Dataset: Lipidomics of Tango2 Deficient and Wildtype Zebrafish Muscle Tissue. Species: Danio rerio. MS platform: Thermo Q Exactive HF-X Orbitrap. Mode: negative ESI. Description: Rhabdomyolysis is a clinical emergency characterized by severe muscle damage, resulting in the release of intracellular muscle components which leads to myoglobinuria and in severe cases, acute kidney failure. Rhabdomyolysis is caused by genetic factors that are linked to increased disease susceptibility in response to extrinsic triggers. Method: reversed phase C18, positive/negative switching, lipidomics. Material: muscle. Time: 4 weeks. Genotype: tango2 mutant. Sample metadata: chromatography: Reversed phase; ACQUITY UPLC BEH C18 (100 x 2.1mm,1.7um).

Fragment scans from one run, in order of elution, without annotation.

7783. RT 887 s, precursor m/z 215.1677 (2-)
125.872  100; 126.880  9; 128.995  17; 153.128  9; 157.863  23; 159.042  11; 166.992  33; 182.859  51
194.988  56; 215.165  11

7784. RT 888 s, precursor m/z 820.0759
95.013  11; 113.854  12; 219.098  57; 505.878  14; 606.157  12; 820.079  100

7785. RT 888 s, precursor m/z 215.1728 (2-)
60.588  9; 125.873  100; 128.995  15; 157.862  24; 166.992  27; 182.860  52; 194.987  59; 195.007  14
197.118  11; 219.079  21

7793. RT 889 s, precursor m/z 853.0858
67.079  6; 81.109  6; 91.916  5; 103.064  5; 198.230  5; 198.251  5; 218.153  31; 353.309  5
357.421  6; 853.088  100

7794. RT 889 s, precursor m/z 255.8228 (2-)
112.985  2; 201.835  2; 215.764  2; 217.850  2; 219.846  100; 255.823  2

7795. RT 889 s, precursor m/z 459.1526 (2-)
54.120  2; 60.948  4; 75.262  2; 245.091  100; 252.660  2; 328.864  2; 352.990  2; 398.990  2
418.984  2; 459.152  25

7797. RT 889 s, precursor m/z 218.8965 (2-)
60.590  17; 132.990  18; 160.842  99; 170.987  41; 174.990  100; 178.993  55; 190.992  45; 198.981  65
199.000  66; 201.835  40

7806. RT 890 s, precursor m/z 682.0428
143.011  18; 153.130  3; 213.015  39; 218.112  17; 229.010  7; 237.280  4; 239.012  6; 453.033  100
650.052  9; 682.041  57

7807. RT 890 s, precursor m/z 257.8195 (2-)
203.832  2; 219.846  45; 221.842  100; 257.820  3

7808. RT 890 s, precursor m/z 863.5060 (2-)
60.635  10; 60.761  22; 97.958  10; 147.052  10; 213.016  17; 215.915  21; 215.940  100; 239.474  9
278.636  11; 504.598  12

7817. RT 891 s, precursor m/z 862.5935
129.150  42; 213.013  100; 218.961  36; 277.018  40; 535.211  55

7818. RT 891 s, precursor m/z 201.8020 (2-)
141.867  2; 159.893  6; 164.836  100; 166.833  31; 201.802  88; 219.846  3

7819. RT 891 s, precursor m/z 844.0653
60.852  19; 75.025  10; 77.902  11; 104.272  10; 105.687  11; 171.794  10; 174.462  13; 215.331  100
215.358  42

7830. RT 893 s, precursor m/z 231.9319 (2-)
99.925  87; 100.933  38; 115.920  56; 116.928  53; 129.936  35; 142.943  35; 143.951  43; 175.941  100
186.934  47; 187.941  62

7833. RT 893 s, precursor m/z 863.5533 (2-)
60.940  84; 161.470  32; 213.014  57; 246.364  35; 275.754  34; 301.657  100; 435.025  43; 458.369  37
702.279  45; 809.893  36

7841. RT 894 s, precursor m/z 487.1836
73.040  68; 85.040  8; 123.142  3; 173.058  9; 217.076  15; 217.101  7; 223.049  3; 259.107  100
323.675  3; 487.184  62

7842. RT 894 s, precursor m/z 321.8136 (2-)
96.959  8; 99.925  15; 134.894  8; 155.865  10; 162.839  100; 219.074  6; 219.100  6; 227.795  17
243.810  9; 245.806  17

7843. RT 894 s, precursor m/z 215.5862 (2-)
61.987  7; 125.873  100; 126.881  6; 128.995  8; 157.862  28; 166.993  13; 182.860  12; 194.988  23
195.006  6; 219.061  6

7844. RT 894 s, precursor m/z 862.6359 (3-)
301.710  100; 1093.074  65; 1105.631  65; 1305.293  63; 1949.168  62

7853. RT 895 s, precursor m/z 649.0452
60.939  3; 213.015  3; 347.012  2; 367.018  2; 387.023  2; 434.028  2; 435.023  19; 580.048  2
629.039  3; 649.047  100

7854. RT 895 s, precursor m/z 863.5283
60.947  63; 61.078  27; 213.014  61; 638.156  30; 709.625  100; 755.669  32; 791.400  29; 806.451  33

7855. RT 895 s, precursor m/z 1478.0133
152.995  83; 277.215  22; 279.233  100; 280.235  26; 281.248  72; 307.260  16; 415.225  24; 709.806  28
1275.821  17

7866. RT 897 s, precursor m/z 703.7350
117.920  8; 214.807  8; 219.096  37; 393.449  8; 673.602  8; 703.735  100

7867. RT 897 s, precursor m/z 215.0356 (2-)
60.759  13; 125.872  100; 128.995  16; 153.127  13; 157.863  27; 159.042  14; 166.992  46; 182.859  64
194.988  86; 195.006  17

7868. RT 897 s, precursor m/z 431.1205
57.008  6; 143.049  5; 171.056  5; 173.058  36; 199.038  66; 231.009  7; 231.075  100; 370.992  4
390.990  11; 411.005  15

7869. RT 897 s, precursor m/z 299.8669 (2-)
68.995  10; 112.985  33; 217.384  14; 219.846  21; 221.843  43; 248.866  20; 260.885  11; 261.893  54
262.882  26; 263.890  100

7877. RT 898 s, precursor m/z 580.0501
60.943  1; 347.028  1; 367.036  6; 471.030  1; 491.049  1; 559.031  2; 560.044  2; 580.050  100

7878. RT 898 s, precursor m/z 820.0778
57.001  12; 84.972  11; 128.864  15; 219.088  30; 219.113  30; 386.861  15; 820.078  100

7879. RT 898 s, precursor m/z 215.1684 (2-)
125.872  100; 128.995  13; 153.128  12; 157.863  29; 159.043  14; 166.993  32; 182.859  38; 194.988  50
195.007  10; 218.084  24

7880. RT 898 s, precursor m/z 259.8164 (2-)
158.846  3; 160.841  2; 203.832  2; 217.020  5; 217.849  2; 218.988  1; 221.842  100; 223.839  74
238.994  2; 259.817  4

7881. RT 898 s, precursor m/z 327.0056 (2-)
60.673  3; 216.992  5; 217.017  8; 238.991  2; 240.991  4; 267.007  3; 278.986  3; 286.991  12
307.001  26; 327.006  100

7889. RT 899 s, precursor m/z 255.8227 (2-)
112.985  2; 217.850  2; 219.845  100; 255.822  2

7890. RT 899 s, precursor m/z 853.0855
78.030  10; 193.002  8; 213.014  12; 215.768  100; 251.198  10; 321.030  11; 590.001  10; 853.086  72

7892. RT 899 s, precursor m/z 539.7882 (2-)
60.943  47; 102.948  45; 118.943  29; 146.938  100; 174.878  37; 187.942  39; 190.928  48; 235.925  30
236.879  41; 280.870  44

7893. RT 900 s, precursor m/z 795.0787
60.940  51; 101.963  25; 248.816  24; 281.249  34; 301.708  52; 426.246  25; 503.162  25; 699.255  25
702.392  27; 795.078  100

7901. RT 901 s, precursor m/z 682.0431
87.031  3; 143.011  14; 213.014  36; 218.981  15; 229.009  6; 288.214  3; 453.034  100; 650.051  10
682.043  51

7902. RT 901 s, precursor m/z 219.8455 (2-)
129.866  1; 160.842  8; 166.865  1; 184.877  1; 201.835  3; 201.879  1; 202.888  1; 218.112  1
219.845  100

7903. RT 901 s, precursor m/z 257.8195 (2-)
203.832  2; 218.991  1; 219.845  45; 221.842  100; 257.820  3

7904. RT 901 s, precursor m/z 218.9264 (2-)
61.987  18; 160.842  100; 170.987  28; 174.989  67; 178.993  43; 190.993  21; 198.982  32; 199.000  35
201.835  28; 202.887  14

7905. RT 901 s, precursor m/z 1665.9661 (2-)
127.504  28; 288.171  32; 292.054  30; 354.803  38; 570.054  26; 712.191  100; 778.990  31; 1036.161  31

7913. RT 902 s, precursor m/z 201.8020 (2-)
141.867  2; 155.887  1; 159.893  6; 164.836  100; 166.833  31; 201.802  88; 215.334  3; 219.845  3

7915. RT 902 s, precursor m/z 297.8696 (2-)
60.943  3; 134.894  7; 219.845  46; 224.909  3; 228.903  4; 242.920  4; 246.869  21; 260.885  28
261.893  100; 297.871  3

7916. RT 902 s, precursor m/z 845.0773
66.954  9; 72.012  8; 213.158  9; 215.934  100; 643.589  10; 795.721  9; 845.073  37

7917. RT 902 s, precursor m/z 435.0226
215.920  5; 293.161  1; 306.998  1; 327.008  2; 347.011  2; 354.985  1; 374.991  1; 395.005  1
415.025  2; 435.023  100

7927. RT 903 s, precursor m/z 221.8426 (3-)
60.943  1; 118.899  1; 121.028  1; 147.902  1; 162.839  10; 176.837  8; 177.913  1; 203.832  2
204.883  1; 221.843  100

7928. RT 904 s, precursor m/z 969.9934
92.222  14; 117.526  14; 301.657  42; 306.579  15; 428.430  14; 547.165  15; 970.004  100

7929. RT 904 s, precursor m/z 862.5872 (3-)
435.019  100; 701.594  83; 701.714  77; 1549.559  82

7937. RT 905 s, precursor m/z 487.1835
60.943  8; 73.040  67; 85.040  7; 137.861  3; 161.203  3; 173.058  5; 259.107  100; 424.496  3
466.995  4; 487.183  61

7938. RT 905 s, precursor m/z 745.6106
60.946  51; 60.949  40; 255.232  56; 256.237  39; 281.249  86; 282.252  100; 465.185  31; 519.088  32
709.076  93; 709.204  43

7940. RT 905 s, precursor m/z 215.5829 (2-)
125.872  100; 126.881  7; 128.995  9; 157.863  22; 166.992  20; 182.859  22; 194.988  32; 195.006  8
197.119  7; 219.076  9

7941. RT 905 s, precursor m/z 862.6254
60.937  58; 60.940  87; 91.037  43; 129.854  46; 213.014  100; 439.387  47; 503.887  47; 700.787  53
702.454  82; 740.367  61

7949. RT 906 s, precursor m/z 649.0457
60.939  2; 213.014  2; 301.704  2; 347.014  2; 387.026  3; 434.961  2; 435.023  22; 580.051  2
629.035  3; 649.046  100

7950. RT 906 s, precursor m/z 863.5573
60.949  92; 90.052  38; 213.015  100; 227.988  37; 233.876  33; 269.065  32; 382.053  44; 581.996  47
709.229  69; 709.350  63

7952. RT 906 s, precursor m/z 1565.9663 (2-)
108.688  82; 115.826  100; 199.762  88; 913.842  94

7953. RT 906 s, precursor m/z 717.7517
60.938  26; 60.941  14; 283.868  12; 301.710  22; 462.021  11; 701.790  16; 717.749  100

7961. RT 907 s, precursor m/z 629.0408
60.944  3; 214.982  2; 215.009  6; 215.046  10; 215.075  2; 215.101  2; 301.709  2; 461.006  2
609.025  2; 629.039  100

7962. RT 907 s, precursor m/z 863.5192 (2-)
60.588  46; 84.585  47; 132.909  46; 213.015  96; 219.093  88; 219.118  100; 321.497  55; 366.743  44
892.782  53

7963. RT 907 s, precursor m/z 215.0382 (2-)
116.995  13; 125.872  100; 128.995  26; 153.128  17; 157.862  39; 159.042  20; 166.992  53; 182.859  94
194.988  87; 195.006  14

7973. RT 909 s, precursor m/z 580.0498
219.117  2; 271.984  1; 279.992  1; 367.035  9; 491.046  1; 511.043  1; 540.038  1; 559.039  2
560.042  2; 580.050  100

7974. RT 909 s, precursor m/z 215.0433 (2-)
125.872  96; 128.996  28; 157.863  22; 159.042  17; 166.992  58; 182.859  100; 194.988  91; 195.006  18
219.092  30; 219.118  17

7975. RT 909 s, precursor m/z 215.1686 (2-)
60.943  12; 125.872  100; 128.995  18; 153.128  14; 157.863  24; 159.042  11; 166.992  34; 182.859  58
194.987  59; 195.007  14

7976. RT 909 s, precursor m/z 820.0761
219.090  42; 272.957  16; 408.375  14; 820.077  100

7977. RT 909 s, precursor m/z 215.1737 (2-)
125.872  100; 128.995  14; 153.129  11; 157.862  26; 166.993  41; 182.859  64; 194.987  54; 195.007  14
197.118  11; 219.081  24

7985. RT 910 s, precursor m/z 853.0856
213.015  15; 218.161  70; 246.013  14; 451.118  13; 677.924  14; 747.945  14; 853.092  100

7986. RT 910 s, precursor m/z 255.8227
112.985  1; 201.835  2; 215.760  3; 217.850  2; 219.845  100; 255.822  2

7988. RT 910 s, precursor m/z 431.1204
143.050  8; 171.056  5; 173.058  44; 199.037  66; 231.011  6; 231.075  100; 370.998  5; 390.995  9
410.998  16; 431.115  22

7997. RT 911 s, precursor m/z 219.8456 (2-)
129.866  1; 159.894  1; 160.842  9; 166.866  1; 184.876  1; 201.835  2; 201.879  1; 202.887  1
219.845  100

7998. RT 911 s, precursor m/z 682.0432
92.995  3; 143.011  18; 213.014  33; 218.995  16; 229.010  4; 239.013  4; 453.034  100; 606.547  3
650.052  6; 682.043  45

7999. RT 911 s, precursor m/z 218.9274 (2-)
60.948  15; 61.987  15; 160.842  100; 170.988  29; 174.990  60; 178.992  36; 190.992  17; 198.980  36
199.000  36; 201.834  27

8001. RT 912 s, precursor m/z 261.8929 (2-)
99.925  14; 153.868  17; 160.842  100; 219.846  61; 223.839  43; 225.799  13; 242.919  13; 243.809  15
246.869  25; 261.893  31

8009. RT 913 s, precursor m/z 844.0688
65.940  52; 200.218  53; 301.705  100; 421.950  68; 721.960  54

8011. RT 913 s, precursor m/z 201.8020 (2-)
141.867  2; 159.893  6; 164.836  100; 166.833  31; 201.802  86; 217.404  1; 219.846  3

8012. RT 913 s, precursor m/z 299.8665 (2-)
68.995  10; 112.985  29; 219.846  20; 221.843  43; 246.869  11; 248.867  20; 260.885  14; 261.893  47
262.882  26; 263.890  100

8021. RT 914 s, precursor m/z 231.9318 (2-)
99.925  86; 100.933  36; 115.920  54; 116.928  46; 129.936  29; 142.944  29; 143.952  48; 175.941  100
186.934  45; 187.942  59

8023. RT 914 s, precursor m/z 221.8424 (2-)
118.899  1; 162.839  11; 176.837  6; 186.872  1; 203.832  2; 203.875  1; 204.883  1; 215.944  3
219.845  1; 221.842  100

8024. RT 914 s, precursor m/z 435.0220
227.892  1; 327.007  2; 347.009  2; 351.056  1; 354.981  1; 374.991  1; 395.004  1; 413.040  1
415.021  3; 435.023  100

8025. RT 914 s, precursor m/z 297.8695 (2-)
134.894  7; 136.891  3; 217.414  8; 219.846  44; 220.853  3; 228.904  4; 242.919  4; 246.869  20
260.885  28; 261.893  100

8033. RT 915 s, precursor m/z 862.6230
82.984  41; 141.173  39; 213.014  100; 246.968  43; 327.897  40; 411.046  43; 648.410  49; 696.889  47

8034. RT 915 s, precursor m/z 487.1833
58.079  4; 60.947  7; 73.040  72; 85.040  8; 173.058  9; 259.107  100; 446.986  5; 487.183  62

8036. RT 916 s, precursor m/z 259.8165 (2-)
60.941  2; 158.846  3; 160.841  3; 203.832  3; 217.850  2; 221.842  100; 223.839  74; 238.993  1
244.874  1; 259.816  4

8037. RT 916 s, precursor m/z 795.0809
60.938  23; 60.941  30; 210.138  21; 264.929  22; 301.704  54; 546.010  22; 684.991  22; 702.275  32
795.077  100

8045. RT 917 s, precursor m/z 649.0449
60.939  3; 213.015  3; 301.704  3; 347.011  2; 367.019  2; 387.025  2; 435.023  20; 580.049  2
629.039  2; 649.046  100

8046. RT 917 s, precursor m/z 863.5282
60.948  92; 60.951  45; 213.015  53; 262.895  44; 409.247  39; 435.026  41; 670.286  40; 698.807  38
710.699  100; 710.838  64

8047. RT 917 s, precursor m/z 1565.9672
151.842  43; 260.097  41; 276.841  45; 301.650  66; 364.340  49; 649.731  57; 709.459  100; 724.445  48

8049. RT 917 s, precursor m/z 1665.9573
145.498  27; 151.876  33; 168.969  28; 238.372  29; 277.106  31; 301.714  67; 343.198  29; 406.339  32
712.590  100; 1381.023  38

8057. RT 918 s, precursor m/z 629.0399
61.955  1; 91.072  1; 219.008  6; 501.015  2; 609.033  2; 629.040  100

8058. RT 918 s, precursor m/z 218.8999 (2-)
61.987  21; 160.841  100; 170.987  30; 174.990  97; 175.037  20; 178.992  47; 190.993  19; 198.983  44
199.000  63; 201.835  39

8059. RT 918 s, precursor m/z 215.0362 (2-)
125.872  100; 128.995  19; 153.128  20; 157.862  27; 159.042  13; 166.992  43; 182.859  73; 194.987  81
195.007  18; 197.118  14

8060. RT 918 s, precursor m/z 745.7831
60.948  46; 93.876  18; 255.236  23; 498.691  20; 709.223  37; 709.358  28; 745.777  100

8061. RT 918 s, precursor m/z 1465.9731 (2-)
107.637  40; 168.572  42; 320.676  46; 709.375  100; 709.506  84; 730.719  48; 765.110  54; 1046.917  50
1275.788  48

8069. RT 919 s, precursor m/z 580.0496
219.115  3; 367.035  10; 491.038  1; 540.037  1; 559.036  2; 560.043  2; 580.050  100

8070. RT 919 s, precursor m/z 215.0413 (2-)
125.872  100; 128.995  21; 153.127  17; 157.863  26; 159.042  17; 166.993  48; 182.860  70; 194.987  93
195.007  19; 219.110  26

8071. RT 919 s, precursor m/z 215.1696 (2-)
60.941  11; 125.873  100; 128.995  16; 153.127  14; 157.862  27; 159.042  13; 166.992  34; 182.859  47
194.988  49; 197.118  16

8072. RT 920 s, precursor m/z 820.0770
86.871  9; 121.054  11; 189.116  15; 219.088  39; 219.114  25; 739.906  12; 820.078  100

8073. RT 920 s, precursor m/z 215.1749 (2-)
125.873  100; 157.862  28; 159.042  10; 166.993  33; 182.859  46; 194.988  55; 195.007  14; 197.118  10
219.078  18; 219.104  10

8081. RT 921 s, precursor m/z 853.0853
213.013  15; 218.100  26; 218.125  47; 289.336  12; 853.092  100

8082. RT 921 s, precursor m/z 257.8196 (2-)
203.832  1; 219.845  44; 221.842  100; 257.820  3

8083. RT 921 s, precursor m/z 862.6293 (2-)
60.619  31; 64.118  20; 70.657  20; 74.752  21; 213.015  41; 218.147  100; 315.521  22; 367.018  20
380.726  22; 571.178  23

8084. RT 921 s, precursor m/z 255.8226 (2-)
112.985  2; 201.835  2; 215.754  2; 217.849  2; 219.845  100; 255.822  2

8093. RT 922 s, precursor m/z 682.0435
143.011  20; 194.178  3; 213.014  34; 218.984  11; 238.796  3; 239.014  3; 453.034  100; 516.573  3
650.046  7; 682.044  47

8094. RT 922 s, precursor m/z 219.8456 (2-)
60.760  1; 159.893  1; 160.842  8; 166.865  1; 184.876  1; 201.835  2; 201.881  1; 202.887  1
215.971  2; 219.845  100

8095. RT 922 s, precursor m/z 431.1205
143.050  10; 171.056  5; 173.058  44; 199.038  72; 231.010  5; 231.075  100; 350.992  5; 370.996  7
390.988  9; 411.004  16

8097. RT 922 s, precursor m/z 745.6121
60.089  42; 60.939  100; 281.250  61; 332.127  39; 554.254  44; 702.353  65

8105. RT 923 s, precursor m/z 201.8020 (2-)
141.868  2; 159.893  7; 164.836  100; 166.833  30; 201.802  82; 219.846  3

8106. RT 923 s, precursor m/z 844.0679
151.941  94; 167.207  93; 206.912  91; 220.828  100; 434.219  88

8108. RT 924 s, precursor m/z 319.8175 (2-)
60.942  8; 99.925  15; 134.894  18; 153.868  12; 160.842  100; 162.839  12; 225.798  28; 243.809  23
298.993  6; 301.804  7

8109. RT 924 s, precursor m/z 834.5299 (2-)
60.940  65; 78.958  43; 152.995  69; 199.404  25; 271.656  25; 283.265  100; 301.705  47; 341.055  30
702.238  33; 702.355  33

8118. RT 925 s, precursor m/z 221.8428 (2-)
99.925  1; 118.899  1; 121.029  1; 162.839  12; 176.837  7; 186.873  1; 203.832  2; 203.876  1
204.883  1; 221.843  100

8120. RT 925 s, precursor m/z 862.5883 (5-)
301.658  100; 703.222  58; 3581.406  42

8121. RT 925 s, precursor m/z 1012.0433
148.111  24; 168.956  22; 478.743  25; 703.257  46; 1012.042  100

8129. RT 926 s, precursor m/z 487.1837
60.943  9; 73.040  79; 75.988  4; 85.040  6; 173.059  11; 219.019  4; 259.107  100; 322.993  5
406.996  5; 487.182  66

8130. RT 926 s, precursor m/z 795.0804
79.026  17; 122.033  21; 150.153  18; 219.097  66; 467.258  17; 795.081  100

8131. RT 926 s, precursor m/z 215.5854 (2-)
125.872  100; 127.869  8; 128.995  9; 157.863  26; 159.042  9; 166.992  12; 182.859  19; 194.988  29
219.064  8; 219.091  7

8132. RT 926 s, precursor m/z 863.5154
68.914  34; 92.940  40; 163.190  36; 213.013  84; 219.075  78; 219.100  100; 435.021  40; 500.132  40

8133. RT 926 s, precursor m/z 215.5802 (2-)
125.872  100; 126.881  8; 128.995  8; 157.863  26; 159.042  7; 166.991  12; 182.861  23; 194.987  26
195.006  7; 219.083  14

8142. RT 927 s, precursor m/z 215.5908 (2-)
60.761  7; 125.872  100; 126.880  9; 128.995  8; 153.127  5; 157.862  30; 166.992  12; 182.859  12
194.988  24; 195.005  6

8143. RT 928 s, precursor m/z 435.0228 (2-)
60.942  1; 233.008  1; 327.009  2; 347.012  2; 374.991  1; 394.995  1; 415.012  2; 435.023  100

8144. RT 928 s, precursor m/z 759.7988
60.948  59; 60.951  22; 301.709  82; 411.693  24; 449.533  26; 657.292  23; 710.466  40; 710.612  46
759.792  100
